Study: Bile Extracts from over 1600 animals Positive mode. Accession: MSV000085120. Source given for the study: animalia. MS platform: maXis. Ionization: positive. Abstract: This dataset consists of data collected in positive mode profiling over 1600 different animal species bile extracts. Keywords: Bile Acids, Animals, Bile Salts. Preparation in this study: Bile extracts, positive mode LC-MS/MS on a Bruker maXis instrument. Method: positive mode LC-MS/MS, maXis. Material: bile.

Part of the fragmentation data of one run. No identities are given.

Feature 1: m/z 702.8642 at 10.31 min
158.962 33
200.950 4
226.898 4
226.951 100
227.949 3
294.935 8
362.928 12

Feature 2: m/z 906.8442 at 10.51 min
158.962 11
226.890 5
226.951 100
228.948 6
285.018 5
294.926 11
298.002 4
324.902 4
336.924 5
362.859 5
362.923 29
430.919 34
432.869 5
498.906 10
500.923 5
769.435 4
836.678 4

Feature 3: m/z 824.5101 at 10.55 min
135.005 8
158.961 11
216.923 5
226.954 30
270.964 5
352.827 6
352.884 7
420.854 7
430.919 5
538.791 4
540.259 6
542.182 15
542.243 72
543.172 6
543.260 29
544.245 8
545.218 5
598.637 5
616.563 4
645.470 6
822.512 6
824.509 100

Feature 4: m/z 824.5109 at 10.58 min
158.897 5
158.968 10
164.048 5
216.908 6
226.952 42
270.978 5
273.966 5
294.932 6
350.873 5
352.897 5
353.155 5
390.867 5
406.958 5
484.939 5
488.866 6
542.250 75
543.252 25
544.249 10
617.544 5
641.518 8
766.519 5
824.508 100

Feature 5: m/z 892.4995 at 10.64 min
158.967 13
213.012 7
216.922 10
226.947 18
294.938 7
362.927 9
420.891 5
430.921 5
490.874 5
542.262 18
543.260 15
823.428 4
824.516 100
825.514 39
826.473 6
826.528 9

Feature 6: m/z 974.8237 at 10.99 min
158.962 7
167.048 5
226.952 100
227.895 5
243.939 6
270.924 6
294.939 15
362.859 5
362.923 49
404.900 5
420.869 6
430.805 6
430.871 9
430.919 42
431.927 11
498.872 9
498.910 8
566.888 11
568.855 5
702.864 5
772.611 5
804.545 5

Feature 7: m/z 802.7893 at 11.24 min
158.964 24
184.077 5
226.952 100
227.959 9
256.961 5
268.956 5
270.951 7
324.892 9
362.921 12
490.839 5
621.449 5
799.502 10

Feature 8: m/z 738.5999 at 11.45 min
158.967 17
226.946 37
228.955 5
261.083 4
335.773 4
362.919 6
670.469 9
670.611 100
671.617 55
672.627 13

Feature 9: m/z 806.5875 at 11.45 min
146.978 8
148.004 6
158.955 5
159.966 5
184.076 12
226.952 26
317.233 6
329.007 5
398.985 4
430.918 5
481.167 5
621.495 7
670.406 6
670.607 100
671.617 28
672.627 10
745.487 6
746.492 8
750.573 5

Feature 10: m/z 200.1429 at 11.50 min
134.999 6
143.072 12
144.073 15
155.026 7
156.181 6
158.062 7
158.088 6
170.098 51
171.108 53
172.109 10
175.032 6
200.145 100

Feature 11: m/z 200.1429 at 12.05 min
146.054 5
157.091 16
170.096 49
171.108 26
181.116 6
200.145 100

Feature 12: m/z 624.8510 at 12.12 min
148.981 4
158.961 17
185.944 3
200.955 14
216.927 6
218.918 8
226.950 19
248.966 4
268.990 4
321.866 3
333.953 5
393.973 6
420.872 4
455.983 4
477.915 4
477.976 6
539.971 11
540.017 13
558.009 10
622.030 100
622.974 8
623.024 16

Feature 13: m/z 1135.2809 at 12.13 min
158.948 8
158.967 5
200.955 4
226.952 21
239.086 7
294.915 4
299.070 5
352.908 5
355.069 5
356.085 5
362.932 6
420.899 6
430.911 5
498.893 4
556.871 4
798.497 18
799.499 7
1133.020 5
1133.058 6
1133.130 7
1133.272 73
1135.280 100

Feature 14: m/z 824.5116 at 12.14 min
158.967 12
184.073 7
200.956 9
216.906 5
216.926 19
226.950 45
243.940 14
265.961 5
352.900 7
488.807 5
503.294 5
540.225 8
541.222 5
542.157 7
542.251 91
543.183 7
543.258 20
544.258 6
645.487 5
766.510 6
822.632 5
824.513 100

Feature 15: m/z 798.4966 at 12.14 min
148.002 6
158.966 11
184.062 7
184.078 6
218.921 7
226.950 15
457.221 5
502.267 7
542.187 9
542.253 95
543.264 30
544.250 8
615.471 8
615.509 13
677.442 5
677.487 9
739.415 8
739.484 7
740.475 6
795.513 6
796.488 6
798.498 100

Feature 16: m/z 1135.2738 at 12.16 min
158.968 4
226.951 21
420.887 4
430.911 4
798.492 11
799.426 3
799.507 5
1133.276 100
1135.271 82

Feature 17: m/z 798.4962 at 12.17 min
158.965 4
184.075 11
200.951 4
226.955 18
337.271 4
484.250 8
502.242 5
502.270 4
520.259 3
540.236 5
542.253 86
543.256 27
544.251 8
615.451 6
615.495 17
616.502 8
739.493 6
740.507 3
796.422 3
796.479 4
796.530 4
798.496 100

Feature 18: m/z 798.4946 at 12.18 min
146.984 3
158.967 4
184.076 6
200.953 5
226.952 8
484.241 5
502.260 4
542.117 3
542.251 100
543.257 26
544.246 8
615.496 11
616.497 6
677.515 8
739.486 9
740.470 5
796.478 4
796.523 3
798.491 99

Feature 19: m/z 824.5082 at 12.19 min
146.980 5
158.965 7
184.069 4
226.951 17
294.934 3
336.931 3
362.923 3
540.245 8
542.134 4
542.251 84
543.260 29
544.250 6
641.508 3
642.527 3
822.489 6
824.505 100

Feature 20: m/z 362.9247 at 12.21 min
158.904 5
158.963 100
159.970 5
226.948 29
361.149 10

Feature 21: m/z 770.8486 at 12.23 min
158.965 14
226.951 100
227.953 4
294.938 8
362.923 22
430.912 11
498.894 3

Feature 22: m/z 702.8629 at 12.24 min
158.964 23
226.951 100
362.925 12
430.909 4

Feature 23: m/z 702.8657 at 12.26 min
158.964 17
226.951 100
227.957 4
362.923 11
430.905 3

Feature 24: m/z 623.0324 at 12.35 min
274.926 8
287.948 6
289.943 8
290.922 7
291.928 8
311.946 8
331.955 14
351.962 9
373.961 7
393.966 20
413.974 14
415.968 13
455.989 24
457.995 8
475.990 22
477.993 53
540.006 100
540.992 10
541.017 10
558.022 39
558.980 6
623.031 96

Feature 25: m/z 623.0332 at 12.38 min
289.943 15
290.930 11
291.934 8
292.921 7
331.957 21
373.965 8
393.968 19
395.965 8
413.975 17
414.967 8
415.974 14
455.982 18
457.983 7
475.991 26
477.990 40
539.908 7
540.007 100
541.007 18
542.002 6
557.955 10
558.017 32
623.030 81

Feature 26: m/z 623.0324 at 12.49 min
125.993 6
289.943 8
291.943 5
292.926 6
329.959 6
331.959 11
333.949 6
351.955 10
353.952 6
393.968 24
395.972 6
413.976 14
415.974 16
455.935 6
455.987 25
457.981 8
475.990 21
477.986 50
540.003 100
541.010 18
558.013 27
623.034 95

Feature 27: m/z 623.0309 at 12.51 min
287.946 6
290.928 6
329.959 5
331.948 7
351.961 8
353.953 6
373.965 5
393.973 19
395.960 6
413.977 14
415.972 17
455.988 23
457.986 7
475.996 21
477.989 44
478.993 5
494.005 5
539.899 5
540.004 100
541.011 10
558.019 35
623.033 82

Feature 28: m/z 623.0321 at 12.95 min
125.992 6
287.949 7
289.943 10
290.927 5
291.937 6
331.951 14
351.956 11
353.959 5
373.962 6
393.970 28
395.968 5
413.978 17
415.974 14
455.984 21
457.980 7
475.991 25
477.988 44
478.992 6
540.006 100
541.011 13
558.017 37
623.032 92

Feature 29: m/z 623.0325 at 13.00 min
269.937 6
287.949 5
289.943 6
290.926 4
291.936 5
329.957 4
331.954 11
351.958 10
373.962 5
393.969 20
395.963 5
413.978 14
415.972 15
455.989 17
457.985 6
475.993 23
477.991 36
478.987 5
540.005 100
541.012 14
558.017 31
623.034 89

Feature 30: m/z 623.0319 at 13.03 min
269.937 6
287.946 5
289.946 7
290.928 5
291.936 6
331.951 11
333.951 5
351.960 10
353.955 5
393.970 20
395.966 5
413.980 15
415.971 14
455.988 20
457.986 8
475.995 20
477.991 40
478.986 5
540.007 100
541.015 11
558.017 34
623.034 89

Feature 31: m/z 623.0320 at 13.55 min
125.989 4
289.944 8
290.926 4
329.952 4
331.956 13
333.947 4
351.960 7
353.956 5
391.973 4
393.970 21
395.968 4
413.977 11
415.972 13
455.989 21
457.980 6
475.996 20
477.990 39
540.007 100
541.006 13
558.018 35
559.020 5
623.030 90

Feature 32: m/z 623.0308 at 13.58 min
287.949 5
289.943 8
291.935 4
329.959 4
331.954 9
333.948 3
349.967 3
351.960 9
353.953 4
373.964 4
393.971 20
413.977 15
415.972 14
455.987 22
457.986 6
475.990 20
477.989 30
478.982 4
540.006 100
541.012 10
558.018 31
623.031 81

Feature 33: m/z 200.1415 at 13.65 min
100.992 3
143.072 5
144.078 5
147.063 3
153.951 3
157.089 9
168.077 4
170.094 67
171.101 46
172.115 4
176.947 3
176.976 3
184.116 4
200.145 100
